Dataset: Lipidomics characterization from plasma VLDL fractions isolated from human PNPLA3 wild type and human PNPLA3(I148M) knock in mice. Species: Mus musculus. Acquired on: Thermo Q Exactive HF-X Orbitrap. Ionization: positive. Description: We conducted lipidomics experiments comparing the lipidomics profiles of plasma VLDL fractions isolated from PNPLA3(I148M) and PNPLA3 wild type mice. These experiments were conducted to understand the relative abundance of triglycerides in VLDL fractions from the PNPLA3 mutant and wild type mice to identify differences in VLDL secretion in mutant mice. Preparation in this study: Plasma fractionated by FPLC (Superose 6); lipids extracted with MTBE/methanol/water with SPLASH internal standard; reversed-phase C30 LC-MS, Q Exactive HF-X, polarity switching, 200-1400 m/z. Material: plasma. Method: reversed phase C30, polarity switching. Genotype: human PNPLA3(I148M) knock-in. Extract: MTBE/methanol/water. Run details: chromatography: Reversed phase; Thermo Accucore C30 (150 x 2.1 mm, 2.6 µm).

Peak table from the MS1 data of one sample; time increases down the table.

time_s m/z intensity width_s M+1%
488 404.331 1.3e5 64 -
489 552.197 1.1e5 8 -
490 339.373 1.0e5 8 -
493 295.213 9.1e4 29 -
493 370.332 8.6e4 54 -
494 327.202 1.0e5 67 -
494 432.238 9.0e4 27 -
494 717.556 9.5e4 6 -
495 697.658 9.7e4 31 -
496 312.326 2.0e5 7 -
496 398.363 8.8e4 31 -
497 424.897 9.5e4 41 -
499 487.361 1.0e5 22 -
501 441.298 1.8e5 79 -
501 211.093 9.2e4 12 -
501 219.086 9.1e4 12 -
502 510.404 9.0e4 25 -
502 455.296 9.0e4 15 -
502 260.186 8.7e4 9 -
503 249.146 9.1e4 10 -
503 393.297 8.8e4 35 -
503 238.166 8.8e4 25 -
504 751.634 2.8e5 25 60
504 225.065 1.0e5 12 -
504 409.372 9.3e4 74 -
505 204.134 9.5e4 28 -
505 551.241 9.4e4 19 -
505 337.138 8.9e4 13 -
505 339.373 8.5e4 24 -
506 730.654 3.0e5 53 -
506 223.070 2.0e5 15 -
506 277.069 1.5e5 61 -
506 265.091 9.2e4 29 -
507 709.682 1.9e5 50 -
507 235.192 9.2e4 72 -
507 419.342 9.1e4 4 -
507 212.176 8.9e4 11 -
507 685.623 8.8e4 19 -
507 512.301 8.6e4 97 -
507 346.056 8.5e4 27 -
508 211.169 1.0e5 21 -
508 266.223 9.1e4 26 -
509 731.662 1.8e5 42 -
510 320.036 9.8e4 6 -
511 476.382 9.2e4 7 -
512 335.255 9.2e4 48 -
515 211.144 1.1e5 67 -
516 776.233 3.3e5 8 68
516 355.368 9.6e4 14 -
517 378.321 8.8e4 24 -
517 458.340 8.8e4 19 -
518 323.146 1.1e5 88 -
518 319.034 8.7e4 9 -
518 697.657 8.6e4 36 -
520 291.272 1.0e5 99 -
522 225.196 9.3e4 61 -
525 249.146 9.2e4 33 -
525 271.177 9.3e4 37 -
525 295.249 8.6e4 71 -
527 381.341 1.0e5 25 -
527 345.047 9.8e4 113 -
527 240.190 8.6e4 36 -
531 235.119 8.4e4 36 -
533 333.240 9.0e4 25 -
535 270.156 9.1e4 62 -
536 278.160 8.8e4 20 -
537 265.177 8.6e4 56 -
539 225.160 8.9e4 44 -
540 271.188 9.5e4 18 -
541 241.070 1.0e5 126 -
541 685.624 8.6e4 9 -
543 227.212 9.2e4 6 -
544 240.181 9.0e4 98 -
546 306.031 9.9e4 27 -
547 219.086 8.8e4 81 -
549 327.202 9.5e4 68 -
552 381.340 9.2e4 13 -
553 235.119 9.1e4 11 -
557 265.091 8.7e4 25 -
557 230.175 8.7e4 44 -
558 215.176 9.4e4 120 -
559 277.202 8.9e4 83 -
560 335.219 9.4e4 36 -
562 333.153 9.8e4 69 -
563 211.093 1.0e5 108 -
564 684.613 8.6e4 32 -
564 432.238 8.5e4 103 -
564 448.400 1.0e5 50 -
564 378.321 9.3e4 74 -
564 337.198 8.6e4 24 -
568 516.426 1.2e5 5 -
569 447.345 1.6e5 61 -
570 287.183 9.2e4 96 -
574 209.165 1.2e5 364 -
574 229.191 8.8e4 11 -
575 512.504 1.8e5 60 -
576 626.216 1.3e5 9 -
576 240.190 8.8e4 11 -
576 256.154 8.7e4 119 -
577 238.166 9.4e4 6 -
580 370.332 8.7e4 44 -
582 546.489 1.0e5 48 -
583 225.161 8.8e4 7 -
584 424.897 8.8e4 69 -
585 265.091 9.2e4 53 -
587 356.909 1.4e5 77 -
588 476.307 1.1e5 186 -
588 246.120 8.5e4 13 -
590 409.372 8.9e4 13 -
591 850.252 2.2e5 7 -
591 851.252 2.0e5 7 80
593 202.144 1.8e5 358 -
593 271.177 8.9e4 129 -
593 240.171 8.6e4 39 -
594 270.156 1.0e5 63 -
594 512.301 9.8e4 5 -
594 250.130 9.1e4 7 -
595 353.193 9.5e4 73 -
596 769.609 1.2e5 9 -
596 254.169 9.2e4 74 -
596 256.087 8.9e4 71 -
596 219.124 8.6e4 22 -
599 322.253 2.4e5 4 -
602 834.615 8.7e4 50 -
603 204.124 9.5e4 75 -
603 345.047 8.5e4 42 -
607 253.178 8.5e4 21 -
608 333.240 9.1e4 66 -
609 229.191 9.3e4 16 -
610 487.361 1.2e5 87 -
610 429.319 8.9e4 32 -
610 327.202 8.6e4 25 -
611 277.202 9.0e4 21 -
611 681.583 1.9e5 34 -
611 695.549 1.2e5 34 -
611 730.653 9.7e4 29 -
615 295.224 1.0e5 152 -
615 546.286 8.5e4 15 -
616 321.204 8.8e4 10 -
616 725.688 8.6e4 32 -
617 746.659 1.8e5 38 -
617 256.087 9.3e4 11 -
617 208.170 8.5e4 55 -
618 675.624 2.0e5 30 -
618 320.036 8.9e4 31 -
619 639.583 1.9e5 18 62
620 229.105 1.0e5 112 -
620 528.499 1.0e5 44 -
620 235.192 8.6e4 44 -
621 307.249 1.1e5 74 -
622 520.333 8.6e4 9 -
623 264.181 8.5e4 33 -
625 287.183 9.3e4 71 -
625 340.332 8.9e4 96 -
626 306.031 8.9e4 44 -
626 333.153 8.7e4 35 -
626 409.372 8.6e4 35 -
628 212.176 8.8e4 20 -
629 220.935 1.2e5 105 -
629 480.550 1.1e5 4 -
629 349.235 8.5e4 8 -
630 249.146 9.8e4 117 -
631 345.047 9.4e4 72 -
631 307.249 8.5e4 12 -
632 800.593 1.6e5 10 -
632 230.175 8.8e4 50 -
633 265.177 9.2e4 85 -
634 804.606 1.3e5 14 -
634 689.525 1.1e5 28 -
634 218.212 9.0e4 98 -
634 553.390 1.0e5 10 -
634 265.091 8.9e4 21 -
635 238.166 9.1e4 58 -
635 225.196 8.5e4 24 -
636 531.409 1.8e5 11 -
638 331.209 8.6e4 28 -
639 730.653 1.0e5 10 -
640 771.673 9.5e4 27 -
641 321.204 9.1e4 11 -
641 327.202 9.2e4 19 -
641 834.615 8.8e4 14 -
641 407.335 8.7e4 21 -
642 266.148 1.2e5 297 -
642 277.202 9.9e4 16 -
643 318.300 1.0e5 64 -
644 204.134 9.4e4 86 -
647 706.595 1.5e5 40 -
647 242.161 1.0e5 33 -
648 700.637 1.1e5 26 -
649 226.952 2.2e5 242 -
651 254.169 8.8e4 12 -
652 663.640 1.5e5 34 -
652 225.196 9.2e4 17 -
653 689.525 1.1e5 74 -
653 211.093 9.6e4 42 -
654 219.086 9.5e4 110 -
654 311.145 9.2e4 14 -
654 365.193 9.1e4 27 -
654 229.191 8.8e4 13 -
654 277.202 8.5e4 14 -
